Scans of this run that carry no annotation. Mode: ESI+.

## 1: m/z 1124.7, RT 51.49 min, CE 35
863.4 4
994.6 6
995.6 8
1037.6 5
1038.6 6
1065.6 76
1066.6 100
1067.5 8
1105.6 18
1106.6 25

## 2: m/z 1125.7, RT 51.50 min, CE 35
865.4 3
995.5 6
996.6 8
1039.6 6
1066.5 64
1067.5 100
1068.7 5
1097.7 4
1106.8 16
1107.6 24

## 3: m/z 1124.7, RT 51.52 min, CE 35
864.5 4
994.5 6
995.6 9
1037.7 4
1038.6 5
1065.5 67
1066.6 100
1067.5 6
1105.6 15
1106.6 27

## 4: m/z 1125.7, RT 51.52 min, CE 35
995.7 5
996.6 8
1039.7 6
1066.0 12
1066.8 55
1067.6 100
1068.6 6
1097.6 5
1106.7 11
1107.6 28

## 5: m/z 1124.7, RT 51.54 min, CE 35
994.6 6
995.6 7
1037.5 3
1038.6 6
1065.5 55
1066.5 100
1067.5 8
1096.7 4
1105.6 11
1106.6 24

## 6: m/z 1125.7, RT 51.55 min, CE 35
864.4 4
995.6 10
996.6 6
1038.6 6
1039.6 5
1066.0 23
1066.6 100
1067.6 85
1106.6 27
1107.6 24

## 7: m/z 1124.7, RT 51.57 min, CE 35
864.4 3
995.5 10
1037.7 3
1038.6 5
1065.7 39
1066.6 100
1067.6 7
1096.6 3
1105.7 7
1106.6 26

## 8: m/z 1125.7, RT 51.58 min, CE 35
995.6 5
996.5 7
1038.5 3
1039.5 7
1066.6 59
1067.6 100
1068.6 4
1097.6 4
1106.5 12
1107.6 32

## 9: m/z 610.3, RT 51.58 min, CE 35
195.1 19
365.2 15
368.3 12
397.3 100
398.3 21
436.2 13
448.2 100
449.3 24
549.3 37
577.2 26

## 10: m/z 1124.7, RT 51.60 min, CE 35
864.4 3
994.5 4
995.5 8
1038.6 6
1065.6 39
1066.6 100
1067.7 6
1096.7 3
1105.7 11
1106.6 25

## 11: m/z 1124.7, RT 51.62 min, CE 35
864.4 4
994.6 4
995.6 8
1038.6 6
1065.5 37
1066.5 100
1067.6 6
1096.6 4
1105.8 10
1106.6 26

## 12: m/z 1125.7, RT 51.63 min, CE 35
864.5 4
995.5 9
996.5 7
1038.6 6
1039.5 6
1066.6 100
1067.6 91
1097.6 4
1106.6 21
1107.6 28

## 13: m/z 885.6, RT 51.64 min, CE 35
547.3 68
575.3 3
579.3 9
607.2 100
857.5 17

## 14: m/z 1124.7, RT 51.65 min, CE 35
864.4 4
994.5 3
995.5 9
1038.5 6
1065.5 39
1066.5 100
1067.6 5
1096.6 3
1105.8 11
1106.6 26

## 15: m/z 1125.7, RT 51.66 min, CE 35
865.5 3
995.6 5
996.5 8
1039.6 6
1066.5 46
1067.6 100
1068.6 4
1097.6 3
1106.5 11
1107.6 29

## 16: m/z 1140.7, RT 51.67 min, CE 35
1010.5 3
1011.6 4
1054.6 5
1081.6 65
1082.5 100
1083.6 5
1112.7 4
1121.6 23
1122.5 43
1123.5 3

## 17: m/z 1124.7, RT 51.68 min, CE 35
863.4 3
994.7 9
995.6 6
1037.6 4
1038.6 7
1065.5 79
1066.6 100
1067.6 5
1105.6 16
1106.6 28

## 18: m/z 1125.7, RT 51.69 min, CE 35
864.4 5
995.5 9
996.6 8
1038.6 6
1039.5 6
1066.5 100
1067.6 99
1068.6 5
1106.6 23
1107.6 28

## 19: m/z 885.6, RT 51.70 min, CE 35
547.2 70
575.2 3
579.2 8
606.2 6
607.2 100
857.5 20

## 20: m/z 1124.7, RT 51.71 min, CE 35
864.4 3
994.6 5
995.6 10
1037.6 3
1038.6 6
1065.6 47
1066.5 100
1067.6 8
1105.5 11
1106.6 28

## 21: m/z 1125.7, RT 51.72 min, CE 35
995.5 8
996.6 9
1038.5 5
1039.6 8
1065.9 12
1066.7 99
1067.6 100
1068.6 5
1106.6 20
1107.6 32

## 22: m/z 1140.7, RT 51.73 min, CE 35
1010.5 6
1011.5 6
1053.6 5
1054.6 5
1081.6 91
1082.5 100
1083.5 4
1112.6 3
1121.5 34
1122.5 41

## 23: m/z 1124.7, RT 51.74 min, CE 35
994.5 7
995.6 8
1037.6 4
1038.6 6
1065.5 68
1066.5 100
1067.5 7
1096.5 3
1105.6 16
1106.6 30

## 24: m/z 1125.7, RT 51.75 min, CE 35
995.6 8
996.5 8
1038.6 5
1039.6 6
1066.5 100
1067.6 88
1068.6 4
1097.7 3
1106.6 23
1107.6 24

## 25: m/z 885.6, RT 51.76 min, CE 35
547.3 77
575.2 3
579.3 8
606.6 10
607.2 100
857.6 21

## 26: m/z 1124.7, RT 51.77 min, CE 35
863.5 5
994.5 8
995.6 8
1037.6 6
1038.6 6
1065.6 100
1066.6 97
1067.7 4
1105.5 25
1106.6 26

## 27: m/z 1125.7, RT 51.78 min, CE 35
995.6 8
996.5 10
1039.6 7
1066.0 18
1066.8 93
1067.6 100
1068.6 6
1097.5 5
1106.6 22
1107.6 35

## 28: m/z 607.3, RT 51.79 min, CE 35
395.3 10
473.3 2
547.3 100
548.3 16
575.2 6
579.3 3

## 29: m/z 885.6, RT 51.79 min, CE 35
547.2 70
575.2 3
579.2 7
607.1 100
857.6 19

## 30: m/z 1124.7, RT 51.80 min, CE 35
863.5 4
994.6 9
995.5 7
1037.5 5
1038.6 6
1065.5 80
1066.6 100
1067.7 5
1105.6 18
1106.6 25

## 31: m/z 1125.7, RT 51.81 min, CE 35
995.7 4
996.6 6
1039.6 6
1065.7 4
1066.7 35
1067.6 100
1068.6 5
1097.7 4
1106.8 6
1107.6 26

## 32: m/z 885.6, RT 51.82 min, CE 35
547.2 70
575.3 2
579.2 9
607.2 100
857.5 17
867.4 2

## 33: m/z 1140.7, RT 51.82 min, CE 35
1010.5 3
1011.5 5
1053.4 3
1054.5 5
1081.6 54
1082.5 100
1083.6 4
1112.7 3
1121.5 17
1122.5 38

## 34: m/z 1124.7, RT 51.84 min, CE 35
864.5 3
994.7 4
995.6 8
1038.6 5
1065.5 42
1066.5 100
1067.7 6
1096.5 3
1105.5 8
1106.6 27

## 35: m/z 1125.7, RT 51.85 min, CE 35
995.6 6
996.5 9
1038.5 4
1039.6 7
1066.1 15
1066.8 59
1067.6 100
1068.5 5
1106.6 12
1107.6 32

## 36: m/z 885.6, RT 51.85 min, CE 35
547.2 70
575.2 3
579.2 7
607.2 100
857.5 17

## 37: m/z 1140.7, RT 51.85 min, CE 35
879.4 3
1010.5 3
1011.5 5
1054.5 5
1081.5 66
1082.5 100
1083.5 5
1112.5 3
1121.5 25
1122.5 42

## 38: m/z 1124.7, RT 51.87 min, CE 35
864.5 4
994.5 5
995.5 7
1038.5 6
1065.6 50
1066.5 100
1067.6 6
1096.5 4
1105.7 9
1106.6 25

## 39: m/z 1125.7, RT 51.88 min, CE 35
864.5 4
995.6 8
996.7 7
1038.7 4
1039.6 6
1066.5 100
1067.6 90
1068.7 3
1106.5 22
1107.6 25

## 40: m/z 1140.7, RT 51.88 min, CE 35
1010.5 5
1011.6 4
1053.6 5
1054.6 4
1081.6 86
1082.5 100
1083.6 4
1112.6 3
1121.5 32
1122.5 39

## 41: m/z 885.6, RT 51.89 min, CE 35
547.2 69
575.4 3
579.2 8
606.3 7
607.2 100
857.5 19

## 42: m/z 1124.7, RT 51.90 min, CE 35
864.4 4
994.5 5
995.5 8
1037.8 4
1038.6 5
1065.5 56
1066.6 100
1067.6 5
1105.6 13
1106.6 28

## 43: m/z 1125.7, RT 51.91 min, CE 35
864.5 4
995.6 7
996.6 9
1038.4 5
1039.6 7
1066.0 21
1066.7 99
1067.6 100
1106.6 23
1107.6 33

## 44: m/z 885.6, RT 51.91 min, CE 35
547.3 66
575.2 3
579.2 8
607.2 100
857.5 17
867.4 2

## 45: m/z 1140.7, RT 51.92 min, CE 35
880.5 2
1011.5 6
1053.5 3
1054.5 5
1081.6 70
1082.5 100
1083.6 4
1112.5 3
1121.7 19
1122.6 39

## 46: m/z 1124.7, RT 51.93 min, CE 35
863.4 3
864.4 4
994.7 5
995.6 7
1038.6 6
1065.5 52
1066.6 100
1067.6 7
1105.7 14
1106.6 23

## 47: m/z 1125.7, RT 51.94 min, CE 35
995.6 3
996.5 8
1039.6 6
1065.9 8
1066.7 33
1067.6 100
1068.6 4
1097.6 4
1106.7 8
1107.6 28

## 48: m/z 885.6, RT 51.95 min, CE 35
547.2 70
575.3 4
579.4 7
607.2 100
857.6 19

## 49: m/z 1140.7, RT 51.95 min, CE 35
1010.5 4
1011.6 5
1053.6 3
1054.6 4
1081.5 62
1082.5 100
1083.6 5
1112.6 3
1121.6 23
1122.5 36

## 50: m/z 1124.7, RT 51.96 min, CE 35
864.4 4
994.6 4
995.5 9
1038.6 5
1065.6 46
1066.5 100
1067.6 7
1096.7 3
1105.6 10
1106.6 26

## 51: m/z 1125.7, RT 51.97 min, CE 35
995.6 8
996.6 11
1038.7 7
1039.6 8
1066.0 20
1066.7 98
1067.6 100
1068.7 7
1106.6 21
1107.6 33

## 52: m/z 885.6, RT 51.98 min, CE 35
547.2 70
575.3 3
579.3 7
607.2 100
857.5 18

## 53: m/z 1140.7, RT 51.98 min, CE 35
1010.5 3
1011.6 5
1053.6 3
1054.6 5
1081.5 83
1082.5 100
1083.6 4
1111.6 3
1121.5 28
1122.5 43

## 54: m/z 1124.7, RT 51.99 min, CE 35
863.4 5
994.5 7
995.5 8
1037.5 5
1038.6 7
1065.5 89
1066.6 100
1067.6 5
1105.6 21
1106.6 26

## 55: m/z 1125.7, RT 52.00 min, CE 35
995.6 7
996.5 7
1038.7 5
1039.6 6
1065.8 8
1066.6 83
1067.5 100
1097.7 4
1106.6 21
1107.6 27

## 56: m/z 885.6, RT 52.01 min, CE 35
547.2 68
575.2 3
579.2 8
607.1 100
857.5 19

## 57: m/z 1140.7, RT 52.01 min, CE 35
1010.5 3
1011.5 5
1053.5 2
1054.6 4
1081.5 58
1082.5 100
1083.6 4
1112.6 3
1121.6 19
1122.6 41

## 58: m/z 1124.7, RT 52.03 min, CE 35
863.4 5
994.5 10
995.6 8
1037.5 5
1038.7 6
1065.5 100
1066.6 88
1067.6 4
1105.6 24
1106.6 24

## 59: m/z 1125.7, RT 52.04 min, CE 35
864.5 5
995.6 7
996.5 8
1038.5 5
1039.5 6
1066.0 18
1066.8 100
1067.6 79
1106.6 24
1107.6 28

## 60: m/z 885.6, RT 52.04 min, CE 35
547.2 67
575.2 3
579.3 7
607.2 100
857.5 16

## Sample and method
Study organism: Spinacia oleracea
Acquired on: LTQ-FT (Thermo Fisher Scientific)
Run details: organism: Spinacia oleracea; tissue: leaf; cultivar: Nihon
